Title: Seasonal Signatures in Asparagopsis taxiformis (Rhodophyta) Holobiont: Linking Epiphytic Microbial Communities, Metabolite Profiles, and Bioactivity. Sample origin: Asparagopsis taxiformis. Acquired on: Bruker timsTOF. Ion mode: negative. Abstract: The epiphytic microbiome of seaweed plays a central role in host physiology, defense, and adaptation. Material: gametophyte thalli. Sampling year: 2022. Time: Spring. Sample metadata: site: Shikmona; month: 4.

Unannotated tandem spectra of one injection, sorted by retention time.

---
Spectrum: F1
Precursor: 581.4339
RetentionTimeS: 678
mz: [534.3540, 535.3475]
intensity: [999, 899]

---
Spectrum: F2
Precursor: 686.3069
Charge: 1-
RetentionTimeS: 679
mz: [134.8948, 139.0021, 312.2898, 641.5707, 642.5748, 643.0104, 684.5936]
intensity: [60, 47, 192, 999, 222, 45, 48]

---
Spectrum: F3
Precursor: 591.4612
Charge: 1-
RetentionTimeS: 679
mz: [116.9285, 161.0977, 221.1561, 222.1596, 369.0372, 533.3538]
intensity: [999, 62, 134, 111, 111, 262]

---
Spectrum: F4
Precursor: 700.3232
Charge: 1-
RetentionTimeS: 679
mz: [312.2898, 313.2974, 476.2757, 477.2768, 496.2840, 516.2896, 641.5728, 642.5767, 643.5751]
intensity: [157, 51, 51, 21, 26, 34, 999, 285, 21]

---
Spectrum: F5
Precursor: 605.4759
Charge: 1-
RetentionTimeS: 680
mz: [126.9070, 164.0849, 221.1542, 222.1591]
intensity: [105, 124, 999, 75]

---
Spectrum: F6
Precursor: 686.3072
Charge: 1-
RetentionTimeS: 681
mz: [134.8966, 312.2949, 313.2982, 456.2702, 641.5726, 642.5789, 643.1825]
intensity: [43, 78, 55, 37, 999, 242, 42]

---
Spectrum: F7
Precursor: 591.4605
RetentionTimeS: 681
mz: [116.9286, 161.0951, 161.1023, 221.1533, 533.3524]
intensity: [999, 115, 161, 290, 430]

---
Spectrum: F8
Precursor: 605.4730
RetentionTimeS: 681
mz: [126.9060, 129.0549, 137.3158, 174.7245, 221.1546]
intensity: [98, 129, 98, 116, 999]

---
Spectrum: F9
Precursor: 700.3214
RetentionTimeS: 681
mz: [312.2891, 313.2935, 456.2661, 496.2903, 516.2885, 641.5718, 642.5751]
intensity: [183, 38, 28, 22, 37, 999, 258]

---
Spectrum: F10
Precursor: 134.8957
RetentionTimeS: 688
mz: [134.8949]
intensity: [999]

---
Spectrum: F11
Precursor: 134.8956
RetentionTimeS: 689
mz: [134.8948]
intensity: [999]

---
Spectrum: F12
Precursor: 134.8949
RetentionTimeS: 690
mz: [134.8949]
intensity: [999]

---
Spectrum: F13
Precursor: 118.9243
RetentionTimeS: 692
mz: [100.9262, 101.9232, 118.9244]
intensity: [999, 354, 719]

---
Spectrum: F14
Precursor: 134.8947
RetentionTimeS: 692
mz: [100.9259, 134.8939]
intensity: [150, 999]

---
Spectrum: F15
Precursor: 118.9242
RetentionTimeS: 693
mz: [100.9261, 101.9232, 118.9243]
intensity: [934, 149, 999]

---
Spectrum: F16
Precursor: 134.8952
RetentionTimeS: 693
mz: [134.8952]
intensity: [999]

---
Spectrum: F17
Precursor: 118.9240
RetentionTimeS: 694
mz: [100.9265, 101.9240, 102.9295, 118.9242]
intensity: [410, 241, 104, 999]

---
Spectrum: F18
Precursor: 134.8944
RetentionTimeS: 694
mz: [134.8950]
intensity: [999]

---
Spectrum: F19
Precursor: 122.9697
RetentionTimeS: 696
mz: [122.9687]
intensity: [999]

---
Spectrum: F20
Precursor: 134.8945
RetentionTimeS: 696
mz: [100.9254, 134.8954]
intensity: [125, 999]

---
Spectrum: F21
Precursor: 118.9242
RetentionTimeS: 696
mz: [100.9263, 118.9241]
intensity: [312, 999]

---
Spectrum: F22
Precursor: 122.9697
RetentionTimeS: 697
mz: [122.9706]
intensity: [999]

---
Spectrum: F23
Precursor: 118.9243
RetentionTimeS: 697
mz: [100.9263, 101.9247, 118.9240]
intensity: [371, 227, 999]

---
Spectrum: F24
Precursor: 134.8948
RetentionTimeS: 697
mz: [100.9267, 134.8953]
intensity: [81, 999]

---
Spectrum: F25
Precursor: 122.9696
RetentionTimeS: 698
mz: [122.9701]
intensity: [999]

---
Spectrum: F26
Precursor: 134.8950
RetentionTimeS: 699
mz: [100.9266, 134.8947]
intensity: [203, 999]

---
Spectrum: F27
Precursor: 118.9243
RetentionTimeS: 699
mz: [100.9262, 101.9249, 102.9286, 118.9246]
intensity: [147, 91, 48, 999]

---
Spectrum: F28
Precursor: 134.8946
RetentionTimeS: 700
mz: [100.9249, 134.8944]
intensity: [61, 999]

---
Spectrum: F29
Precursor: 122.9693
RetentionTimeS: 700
mz: [122.9700]
intensity: [999]

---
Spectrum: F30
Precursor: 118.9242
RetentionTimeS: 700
mz: [100.9262, 101.9242, 118.9245]
intensity: [392, 121, 999]

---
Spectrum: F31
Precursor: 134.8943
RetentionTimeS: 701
mz: [100.9259, 134.8944]
intensity: [84, 999]

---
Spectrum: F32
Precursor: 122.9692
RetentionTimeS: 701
mz: [122.9697]
intensity: [999]

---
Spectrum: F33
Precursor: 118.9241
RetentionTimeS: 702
mz: [100.9258, 101.9252, 118.9240]
intensity: [294, 103, 999]

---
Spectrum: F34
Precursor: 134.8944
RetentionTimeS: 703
mz: [100.9258, 134.8950]
intensity: [83, 999]

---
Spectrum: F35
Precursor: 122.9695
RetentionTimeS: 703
mz: [122.9700]
intensity: [999]

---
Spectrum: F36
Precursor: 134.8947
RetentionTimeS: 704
mz: [100.9256, 134.8944]
intensity: [87, 999]

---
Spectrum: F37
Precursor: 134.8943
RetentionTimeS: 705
mz: [100.9285, 134.8953]
intensity: [93, 999]

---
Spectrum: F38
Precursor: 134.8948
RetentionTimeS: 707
mz: [100.9255, 134.8949]
intensity: [79, 999]

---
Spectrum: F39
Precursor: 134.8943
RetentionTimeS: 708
mz: [100.9256, 134.8941]
intensity: [116, 999]

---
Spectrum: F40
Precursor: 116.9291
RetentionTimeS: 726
mz: [100.9254, 116.9283]
intensity: [238, 999]

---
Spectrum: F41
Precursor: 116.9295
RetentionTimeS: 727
mz: [100.9256, 116.9288]
intensity: [680, 999]

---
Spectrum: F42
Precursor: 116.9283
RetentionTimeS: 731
mz: [100.9259, 116.9282]
intensity: [529, 999]

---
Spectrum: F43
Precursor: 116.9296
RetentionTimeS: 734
mz: [100.9256, 116.9286]
intensity: [354, 999]

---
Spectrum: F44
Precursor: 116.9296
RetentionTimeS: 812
mz: [100.9262, 116.9292]
intensity: [765, 999]

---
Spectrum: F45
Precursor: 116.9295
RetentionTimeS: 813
mz: [100.9265, 100.9328, 116.9292]
intensity: [942, 175, 999]

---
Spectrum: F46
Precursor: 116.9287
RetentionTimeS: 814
mz: [100.9259, 116.9292]
intensity: [330, 999]

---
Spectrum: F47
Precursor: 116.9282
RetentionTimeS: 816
mz: [100.9260, 116.9286]
intensity: [729, 999]

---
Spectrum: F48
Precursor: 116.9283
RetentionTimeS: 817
mz: [100.9257, 116.9276]
intensity: [464, 999]

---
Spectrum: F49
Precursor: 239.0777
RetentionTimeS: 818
mz: [221.0672]
intensity: [999]

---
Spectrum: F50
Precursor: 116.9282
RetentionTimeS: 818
mz: [100.9260, 116.9282]
intensity: [715, 999]

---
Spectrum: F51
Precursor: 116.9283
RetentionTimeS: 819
mz: [100.9260, 116.9284]
intensity: [481, 999]

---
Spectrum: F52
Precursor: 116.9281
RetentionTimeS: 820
mz: [100.9255, 116.9290]
intensity: [271, 999]

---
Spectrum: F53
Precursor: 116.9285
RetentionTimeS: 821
mz: [100.9274, 116.9289]
intensity: [518, 999]

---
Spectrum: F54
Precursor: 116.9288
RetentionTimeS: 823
mz: [100.9264, 116.9288]
intensity: [290, 999]

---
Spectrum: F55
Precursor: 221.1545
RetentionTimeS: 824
mz: [138.9115, 221.1568]
intensity: [808, 999]

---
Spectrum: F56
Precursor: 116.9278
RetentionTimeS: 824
mz: [100.9259, 116.9279]
intensity: [473, 999]

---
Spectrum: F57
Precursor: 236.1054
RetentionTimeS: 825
mz: [134.9585]
intensity: [999]

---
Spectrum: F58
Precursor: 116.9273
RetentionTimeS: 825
mz: [100.9257, 116.9288]
intensity: [349, 999]

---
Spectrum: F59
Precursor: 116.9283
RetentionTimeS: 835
mz: [100.9268, 116.9289]
intensity: [455, 999]

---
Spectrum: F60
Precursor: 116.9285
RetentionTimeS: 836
mz: [100.9263, 116.9284]
intensity: [615, 999]

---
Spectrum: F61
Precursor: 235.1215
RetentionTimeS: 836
mz: [177.0961, 220.0968, 235.1215]
intensity: [999, 775, 897]

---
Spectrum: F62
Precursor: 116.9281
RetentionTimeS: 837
mz: [100.9259, 116.9287]
intensity: [546, 999]

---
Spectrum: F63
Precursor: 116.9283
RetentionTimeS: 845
mz: [100.9321, 116.9280]
intensity: [64, 999]

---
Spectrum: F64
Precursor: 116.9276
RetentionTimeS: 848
mz: [100.9265, 116.9286]
intensity: [309, 999]

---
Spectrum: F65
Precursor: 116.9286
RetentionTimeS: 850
mz: [100.9264, 116.9284]
intensity: [166, 999]

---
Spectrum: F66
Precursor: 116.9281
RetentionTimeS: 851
mz: [100.9268, 116.9282]
intensity: [250, 999]

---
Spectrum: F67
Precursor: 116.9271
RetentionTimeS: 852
mz: [100.9260, 116.9289]
intensity: [517, 999]

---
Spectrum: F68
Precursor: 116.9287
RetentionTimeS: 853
mz: [100.9261, 116.9286]
intensity: [245, 999]

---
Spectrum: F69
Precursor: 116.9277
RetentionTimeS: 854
mz: [100.9257, 100.9335, 116.9285]
intensity: [742, 115, 999]

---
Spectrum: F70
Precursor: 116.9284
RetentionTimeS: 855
mz: [100.9261, 116.9284]
intensity: [370, 999]

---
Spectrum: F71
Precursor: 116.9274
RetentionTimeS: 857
mz: [100.9247, 116.9282]
intensity: [493, 999]

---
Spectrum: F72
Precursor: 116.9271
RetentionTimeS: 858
mz: [100.9261, 116.9279]
intensity: [690, 999]

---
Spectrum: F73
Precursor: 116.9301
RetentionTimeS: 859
mz: [100.9260, 100.9334, 116.9289]
intensity: [328, 109, 999]

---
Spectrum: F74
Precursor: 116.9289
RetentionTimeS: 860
mz: [100.9261, 116.9286]
intensity: [110, 999]
